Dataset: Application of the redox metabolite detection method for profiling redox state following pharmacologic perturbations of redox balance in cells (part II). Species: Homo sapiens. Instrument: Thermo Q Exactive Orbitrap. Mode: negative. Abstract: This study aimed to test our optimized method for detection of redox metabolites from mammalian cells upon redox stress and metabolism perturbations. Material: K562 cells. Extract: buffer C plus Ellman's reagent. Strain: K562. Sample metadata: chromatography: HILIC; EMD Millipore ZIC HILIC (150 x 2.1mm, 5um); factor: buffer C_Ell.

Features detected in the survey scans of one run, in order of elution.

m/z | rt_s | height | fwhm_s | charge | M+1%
478.858 | 1118 | 6.4e4 | 9 | - | -
128.035 | 1119 | 8.2e5 | 26 | - | -
140.978 | 1119 | 4.3e5 | 11 | - | -
356.885 | 1119 | 1.0e5 | 9 | - | -
344.878 | 1119 | 8.7e4 | 8 | - | -
436.845 | 1119 | 7.8e4 | 10 | - | -
75.045 | 1119 | 7.2e4 | 142 | - | -
449.844 | 1119 | 6.6e4 | 6 | - | -
462.849 | 1119 | 6.6e4 | 7 | - | -
396.862 | 1119 | 5.8e4 | 10 | - | -
386.881 | 1119 | 5.6e4 | 10 | - | -
376.865 | 1120 | 5.6e4 | 10 | - | -
94.981 | 1121 | 8.0e5 | 20 | - | -
112.052 | 1121 | 1.8e5 | 234 | - | -
336.889 | 1121 | 7.2e4 | 12 | 2 | 25
548.815 | 1121 | 6.4e4 | 8 | - | -
450.842 | 1121 | 5.7e4 | 10 | - | -
157.087 | 1123 | 8.2e4 | 356 | - | -
134.986 | 1123 | 8.0e4 | 48 | - | -
143.108 | 1126 | 8.6e5 | 43 | - | -
89.024 | 1126 | 3.8e5 | 33 | - | -
115.040 | 1128 | 1.6e5 | 151 | - | -
249.150 | 1128 | 1.3e5 | 6 | - | -
264.908 | 1128 | 1.1e5 | 9 | - | -
200.958 | 1128 | 1.0e5 | 48 | - | -
261.149 | 1128 | 5.9e4 | 8 | - | -
332.901 | 1130 | 6.5e4 | 4 | - | -
91.022 | 1132 | 7.4e5 | 39 | - | -
167.961 | 1132 | 2.2e5 | 9 | - | -
666.783 | 1132 | 1.8e5 | 19 | - | -
266.929 | 1132 | 1.3e5 | 26 | - | -
226.018 | 1132 | 1.3e5 | 4 | - | -
224.916 | 1132 | 1.3e5 | 4 | - | -
356.904 | 1132 | 1.2e5 | 6 | - | -
684.112 | 1132 | 9.7e4 | 6 | - | -
246.898 | 1132 | 9.6e4 | 6 | - | -
394.852 | 1132 | 9.2e4 | 9 | - | -
304.901 | 1132 | 9.0e4 | 4 | - | -
207.954 | 1134 | 3.9e5 | 26 | - | -
188.948 | 1134 | 3.8e5 | 11 | - | -
